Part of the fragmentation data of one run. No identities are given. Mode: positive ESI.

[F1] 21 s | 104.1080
```text
104.1045, 100
60.0806, 22
59.0742, 2
58.0651, 13
```

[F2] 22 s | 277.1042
```text
277.1039, 10
136.9402, 5
112.8957, 100
```

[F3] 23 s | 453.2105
```text
453.2084, 100
379.0312, 3
371.0268, 55
370.0251, 6
355.0543, 18
354.0465, 3
112.8966, 2
```

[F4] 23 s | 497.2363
```text
497.2303, 100
436.9976, 6
414.8958, 4
398.9230, 12
332.8929, 7
316.9187, 40
300.9458, 11
234.9172, 17
218.9427, 23
136.9398, 32
```

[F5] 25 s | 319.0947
```text
319.0933, 100
274.9078, 2
236.9154, 7
234.9152, 2
220.9407, 16
218.9435, 7
138.9379, 29
136.9398, 16
```

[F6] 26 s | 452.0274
```text
452.0254, 54
370.0236, 100
354.0489, 43
```

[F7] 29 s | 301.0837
```text
301.0823, 85
284.1021, 9
256.1231, 16
255.1169, 12
250.9691, 10
241.0239, 21
218.9428, 53
202.9751, 9
180.9791, 90
136.9401, 100
```

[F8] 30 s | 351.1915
```text
351.1940, 100
291.1863, 3
291.0634, 3
269.1512, 3
269.0956, 3
269.0694, 6
253.1164, 4
209.1657, 4
162.0534, 2
112.8946, 4
```

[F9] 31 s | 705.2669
```text
455.1662, 9
453.1635, 43
437.1909, 6
427.1364, 5
425.1336, 100
```

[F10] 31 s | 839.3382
```text
839.3377, 12
453.1654, 100
425.1348, 44
```

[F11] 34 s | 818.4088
```text
818.4091, 22
432.2378, 44
415.2111, 100
404.2062, 15
387.1804, 27
281.1385, 6
119.0855, 12
```

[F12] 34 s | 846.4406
```text
846.4386, 16
432.2366, 45
415.2104, 100
397.2018, 4
295.1182, 4
281.1386, 13
135.0802, 6
119.0853, 13
```

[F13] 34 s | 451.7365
```text
435.1730, 100
434.3223, 86
433.2731, 43
416.3225, 70
416.3083, 56
258.1127, 33
76.0443, 18
```

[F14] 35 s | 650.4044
```text
650.4025, 100
454.1704, 3
432.2363, 4
415.2108, 19
235.1798, 4
219.1733, 69
119.0852, 5
```

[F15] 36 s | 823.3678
```text
823.3624, 26
437.1927, 100
409.1609, 23
```

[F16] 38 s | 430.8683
```text
415.2177, 18
414.1987, 11
413.3012, 9
413.1978, 22
395.2991, 11
297.1310, 97
279.1204, 22
133.0649, 100
119.0879, 19
105.0742, 11
```

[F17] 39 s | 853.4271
```text
439.1991, 67
438.1962, 100
437.1923, 69
```

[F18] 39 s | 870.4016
```text
456.1702, 80
455.1677, 100
454.1696, 41
453.1656, 20
```

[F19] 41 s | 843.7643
```text
457.1716, 54
455.1695, 65
453.1743, 67
453.1526, 33
437.1826, 26
429.3444, 32
429.3064, 54
429.2759, 49
416.2134, 58
415.2034, 100
```

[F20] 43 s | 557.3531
```text
497.2023, 36
453.1522, 5
437.1955, 4
363.1257, 11
229.0545, 5
143.1539, 100
143.1172, 16
```

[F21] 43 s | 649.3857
```text
649.3812, 22
453.1647, 11
235.1788, 100
```

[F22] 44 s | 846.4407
```text
846.4401, 13
432.2371, 35
415.2107, 100
281.1386, 12
135.0802, 5
119.0854, 12
```

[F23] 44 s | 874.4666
```text
460.2695, 100
443.2076, 30
432.2374, 5
415.2113, 39
119.0847, 8
```

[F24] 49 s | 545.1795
```text
545.1820, 64
489.1186, 100
425.1513, 6
```

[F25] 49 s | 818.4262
```text
818.4230, 24
432.2386, 13
417.2259, 7
416.2135, 9
415.2120, 43
404.2155, 24
387.1894, 100
331.1287, 10
252.1275, 5
251.1275, 7
```

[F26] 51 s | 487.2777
```text
487.2825, 100
469.2042, 1
321.2452, 2
233.1859, 1
119.0883, 4
102.1270, 2
89.1245, 1
89.1150, 2
88.1136, 11
59.0623, 12
```

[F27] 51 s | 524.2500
```text
524.2523, 15
507.2264, 8
451.1641, 100
433.1512, 8
395.1012, 22
387.1916, 9
377.0909, 6
331.1299, 15
```

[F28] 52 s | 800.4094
```text
800.4100, 21
432.2393, 31
415.2097, 100
386.2087, 24
369.1828, 48
313.1219, 11
281.1386, 6
119.0841, 10
```

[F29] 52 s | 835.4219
```text
437.1934, 58
421.2171, 100
421.1637, 4
420.1848, 4
```

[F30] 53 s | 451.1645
```text
451.1637, 100
434.1842, 5
433.1494, 10
395.1005, 29
387.1937, 10
377.0912, 12
331.1300, 25
275.0677, 4
175.0149, 9
165.0314, 3
```

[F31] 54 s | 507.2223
```text
490.2239, 5
451.1652, 100
433.1593, 9
395.0972, 22
387.1917, 13
331.1291, 16
321.0260, 5
```

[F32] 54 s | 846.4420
```text
846.4407, 18
432.2358, 35
415.2121, 100
281.1380, 9
119.0856, 9
```

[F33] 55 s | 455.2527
```text
455.2550, 100
453.7249, 1
438.3347, 1
438.2345, 10
410.1805, 2
337.2054, 1
120.0877, 2
119.0865, 8
59.0633, 28
```

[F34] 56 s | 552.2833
```text
552.2822, 68
535.4002, 4
496.2180, 13
451.1612, 100
433.1470, 9
395.1040, 22
387.1927, 8
377.0922, 8
331.1317, 18
```

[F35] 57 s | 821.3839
```text
821.3851, 42
453.1648, 17
437.1920, 96
423.1637, 4
407.1821, 100
```

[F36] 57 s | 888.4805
```text
888.4765, 52
474.2852, 100
457.2530, 42
439.2467, 68
432.2323, 27
415.2087, 34
397.1928, 17
263.1273, 33
261.1108, 34
119.0843, 18
```

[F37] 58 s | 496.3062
```text
496.3079, 100
479.3683, 16
479.3437, 9
437.2004, 7
397.2010, 22
283.1772, 8
263.1279, 22
197.1898, 13
184.0724, 13
100.1119, 14
```

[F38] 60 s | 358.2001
```text
341.0913, 100
313.1384, 20
256.9653, 11
247.0574, 6
```

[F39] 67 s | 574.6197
```text
258.3064, 5
257.3030, 20
256.2997, 100
```

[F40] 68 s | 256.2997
```text
256.2998, 100
85.1024, 1
71.0876, 3
60.0837, 10
58.0683, 2
57.0732, 5
```

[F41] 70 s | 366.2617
```text
366.2607, 24
349.2979, 5
349.2749, 7
348.3063, 6
331.2491, 5
279.0928, 10
223.1125, 7
88.1135, 100
```

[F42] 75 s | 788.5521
```text
788.5430, 26
256.2991, 100
```

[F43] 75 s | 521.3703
```text
503.3316, 47
185.0761, 29
184.0736, 100
125.0007, 6
105.1114, 5
104.1079, 17
```

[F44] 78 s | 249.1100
```text
151.0690, 5
133.0659, 100
105.0719, 11
69.0366, 5
```

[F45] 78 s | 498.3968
```text
498.3993, 100
481.3788, 20
327.1996, 35
221.1421, 3
186.0811, 5
185.0759, 6
184.0712, 12
177.1096, 6
133.0860, 9
89.0617, 7
```

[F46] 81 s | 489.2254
```text
489.2247, 100
472.2867, 4
431.1797, 2
416.2112, 5
369.1780, 2
249.1190, 4
223.0511, 5
133.0650, 5
105.0698, 6
59.0629, 30
```

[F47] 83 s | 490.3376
```text
490.3369, 83
88.1133, 100
```

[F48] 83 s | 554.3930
```text
554.3854, 13
496.3368, 100
413.2714, 16
184.0732, 52
```

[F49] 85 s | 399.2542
```text
399.2504, 100
299.1598, 27
296.2930, 6
256.9618, 4
199.0723, 19
171.1133, 6
157.0987, 6
136.0837, 5
120.0888, 4
59.0619, 6
```

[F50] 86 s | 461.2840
```text
461.2832, 100
416.2117, 15
415.2088, 2
282.1415, 4
135.0793, 3
120.0882, 3
119.0872, 6
59.0638, 47
```

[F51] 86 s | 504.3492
```text
504.3516, 100
487.2925, 6
403.2281, 7
363.2842, 17
102.1289, 88
101.1089, 4
```

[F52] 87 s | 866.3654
```text
866.3650, 100
656.1666, 6
638.1561, 95
594.1663, 13
521.1385, 6
```

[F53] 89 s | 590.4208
```text
590.4235, 100
573.3989, 30
530.3123, 2
447.2607, 4
415.2023, 2
335.2557, 5
291.2279, 6
247.2090, 3
177.1102, 3
133.0850, 3
```

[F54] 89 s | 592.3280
```text
592.3339, 100
575.2675, 2
557.4579, 3
547.2641, 16
534.2939, 3
533.2639, 23
413.1992, 3
279.1212, 3
133.0651, 2
119.0871, 8
```

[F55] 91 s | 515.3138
```text
515.3130, 100
485.7751, 5
478.3239, 13
478.2557, 3
431.1805, 5
313.2816, 5
240.1004, 3
184.0704, 2
162.9471, 4
104.1081, 9
```

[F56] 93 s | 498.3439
```text
498.3449, 100
480.3347, 11
315.2800, 1
186.0781, 6
185.0772, 8
184.0735, 17
125.0008, 1
105.1110, 2
104.1081, 4
86.0981, 1
```

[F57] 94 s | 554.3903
```text
554.3914, 12
496.3391, 100
478.3286, 7
184.0738, 14
```

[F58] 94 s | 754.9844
```text
754.9894, 37
519.3419, 4
518.3226, 100
497.3421, 5
496.3370, 90
478.3187, 5
459.2487, 14
184.0737, 8
104.1098, 6
```

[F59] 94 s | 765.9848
```text
765.9807, 26
518.3212, 100
459.2472, 32
```

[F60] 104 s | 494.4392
```text
494.4380, 100
477.3170, 10
477.2168, 46
435.2753, 18
435.1703, 27
434.1769, 10
364.1740, 6
229.0050, 19
183.0431, 11
88.1143, 51
```

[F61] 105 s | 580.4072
```text
580.4044, 18
522.3544, 100
504.3459, 7
184.0731, 13
```

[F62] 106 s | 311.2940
```text
311.2970, 100
293.1804, 8
281.1534, 31
221.1160, 9
220.1798, 20
219.1727, 7
194.1503, 5
149.1296, 6
123.1176, 12
109.1039, 6
```

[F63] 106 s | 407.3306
```text
325.2087, 100
324.1494, 21
319.2005, 53
250.0667, 19
239.1429, 46
195.1151, 16
155.0089, 49
149.0235, 16
133.0925, 17
89.0603, 14
```

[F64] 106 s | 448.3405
```text
431.3102, 28
431.2487, 28
431.2183, 28
431.1897, 74
413.2835, 45
365.2133, 34
348.7198, 46
340.2104, 100
133.0889, 31
88.1112, 55
```

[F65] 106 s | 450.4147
```text
450.4158, 100
433.2337, 7
433.2072, 5
433.1506, 48
432.3458, 8
415.3185, 9
377.0905, 4
307.1693, 5
88.1131, 96
```

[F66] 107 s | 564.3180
```text
564.3183, 100
547.2730, 30
435.1699, 7
413.1983, 23
340.2535, 32
339.2522, 31
331.1442, 8
235.1466, 14
119.0845, 9
88.1131, 18
```

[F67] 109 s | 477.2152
```text
477.2156, 100
435.1671, 93
417.1356, 7
379.1018, 13
319.1931, 8
229.0006, 70
183.0392, 27
165.0324, 18
147.0192, 10
117.0102, 6
```

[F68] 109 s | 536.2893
```text
536.2908, 27
491.2301, 28
435.1690, 100
379.1067, 8
229.0014, 27
183.0406, 12
165.0313, 7
```

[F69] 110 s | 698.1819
```text
698.1754, 49
656.1619, 6
638.1563, 100
594.1656, 19
521.1385, 12
```

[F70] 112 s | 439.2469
```text
439.2480, 50
379.2166, 14
319.1941, 100
263.1261, 6
207.1004, 5
135.0797, 8
```

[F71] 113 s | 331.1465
```text
331.1491, 19
313.1402, 9
235.1480, 100
223.1470, 5
220.1237, 71
205.0999, 13
```

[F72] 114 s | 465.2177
```text
465.2135, 29
331.1439, 48
313.1333, 12
281.1084, 17
259.0125, 17
237.1634, 27
235.1467, 100
220.1249, 36
213.0533, 16
197.0707, 12
```

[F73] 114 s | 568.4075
```text
568.4099, 13
510.3551, 100
492.3438, 6
184.0731, 12
```

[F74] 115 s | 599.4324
```text
599.4388, 74
582.3610, 7
539.2375, 6
526.2881, 10
512.3607, 25
511.3586, 13
470.2301, 23
319.1932, 100
219.1762, 16
179.1076, 8
```

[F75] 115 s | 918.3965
```text
918.3951, 100
656.1786, 7
638.1548, 79
594.1688, 13
532.3359, 6
521.1379, 3
510.3550, 12
```

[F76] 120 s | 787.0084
```text
532.3358, 14
257.3034, 8
256.2997, 100
```

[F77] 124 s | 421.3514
```text
421.3457, 100
338.2187, 11
323.9909, 8
277.2030, 10
239.1528, 48
195.1212, 11
143.1564, 15
140.0160, 7
133.0844, 17
89.0587, 6
```

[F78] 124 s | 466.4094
```text
466.4077, 100
449.3613, 23
431.3514, 24
413.3406, 21
403.3555, 30
395.3290, 3
301.2455, 3
279.2305, 8
239.1499, 17
133.0841, 4
```

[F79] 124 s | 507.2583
```text
490.2196, 100
434.1579, 71
433.1543, 17
378.0947, 72
377.0921, 44
336.1801, 7
322.0320, 23
321.0292, 22
147.0203, 8
```

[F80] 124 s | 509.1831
```text
509.1834, 100
492.2240, 13
453.1175, 23
436.1656, 6
397.0566, 5
380.0994, 5
379.0994, 5
321.0263, 5
279.1148, 4
223.0508, 12
```

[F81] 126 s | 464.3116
```text
464.3055, 100
446.3028, 10
390.2794, 5
372.1053, 7
310.3073, 20
292.2985, 13
282.0529, 8
223.0661, 5
171.1364, 21
88.1135, 21
```

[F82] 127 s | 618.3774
```text
618.3766, 100
531.2748, 4
88.1137, 55
```

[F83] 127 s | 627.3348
```text
627.3430, 100
610.2427, 5
531.2739, 4
507.3313, 3
337.2298, 2
311.1911, 2
231.1644, 2
219.1771, 3
139.1252, 13
97.0762, 31
```

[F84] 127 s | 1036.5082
```text
1036.5055, 31
548.2994, 40
531.2739, 100
397.2007, 7
```

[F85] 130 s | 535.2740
```text
475.2916, 16
434.1578, 100
433.1574, 26
433.1392, 15
415.1453, 22
397.3269, 8
378.0930, 25
295.1940, 12
279.2310, 17
244.9941, 10
```

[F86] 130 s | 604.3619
```text
604.3582, 100
546.3529, 31
531.2675, 4
487.2775, 14
341.3003, 3
146.9795, 2
74.0982, 8
```

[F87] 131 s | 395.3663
```text
378.3282, 100
354.1909, 9
313.1675, 12
196.1259, 50
195.1217, 84
177.1079, 5
134.0895, 8
133.0860, 14
90.0648, 5
89.0610, 17
```

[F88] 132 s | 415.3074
```text
355.2517, 5
355.2153, 18
295.1945, 100
```

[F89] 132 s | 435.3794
```text
417.3319, 51
379.1098, 39
377.1984, 85
352.1778, 16
347.2965, 24
229.0006, 100
183.0386, 44
165.0324, 49
147.0238, 23
59.0638, 67
```

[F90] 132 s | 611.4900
```text
594.4809, 6
576.4734, 9
553.2560, 8
551.4344, 79
524.3701, 5
295.1944, 100
```

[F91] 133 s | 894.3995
```text
894.3943, 100
656.1650, 7
638.1566, 97
594.1672, 14
521.1394, 7
```

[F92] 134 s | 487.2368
```text
446.1292, 21
446.1098, 41
430.0911, 100
353.1194, 25
341.3147, 18
281.0702, 28
235.1063, 25
219.0567, 12
217.1004, 11
146.9822, 14
```

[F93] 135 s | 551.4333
```text
551.4349, 70
534.2893, 75
414.2017, 6
313.2020, 5
309.1343, 5
295.1931, 100
237.1635, 9
184.0705, 6
120.0881, 8
119.0857, 14
```

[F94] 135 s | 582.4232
```text
582.4194, 15
524.3708, 100
506.3602, 6
184.0732, 11
```

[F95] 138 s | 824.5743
```text
824.5742, 100
568.3345, 6
562.3336, 8
546.3495, 66
524.3713, 5
487.2792, 13
465.2396, 11
```

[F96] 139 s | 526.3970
```text
524.7074, 4
508.3640, 80
506.3604, 4
343.3140, 6
186.0772, 30
185.0760, 47
184.0734, 100
124.9991, 6
105.1116, 8
104.1086, 24
```

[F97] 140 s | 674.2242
```text
674.2278, 14
616.1740, 58
614.1793, 100
```

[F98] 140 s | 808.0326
```text
808.0317, 21
546.3506, 100
487.2773, 20
```

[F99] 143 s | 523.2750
```text
523.2712, 100
521.6200, 4
506.3713, 3
505.4206, 10
479.2325, 7
463.2746, 3
463.2217, 9
403.2140, 36
184.0699, 3
59.0632, 14
```

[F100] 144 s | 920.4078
```text
920.4135, 100
656.1691, 6
638.1572, 83
594.1675, 11
521.1373, 6
```

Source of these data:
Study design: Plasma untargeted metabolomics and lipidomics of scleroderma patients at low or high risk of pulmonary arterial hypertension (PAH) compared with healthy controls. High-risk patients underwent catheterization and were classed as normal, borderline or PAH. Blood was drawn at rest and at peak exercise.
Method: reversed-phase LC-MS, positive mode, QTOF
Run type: pooled QC
Dataset: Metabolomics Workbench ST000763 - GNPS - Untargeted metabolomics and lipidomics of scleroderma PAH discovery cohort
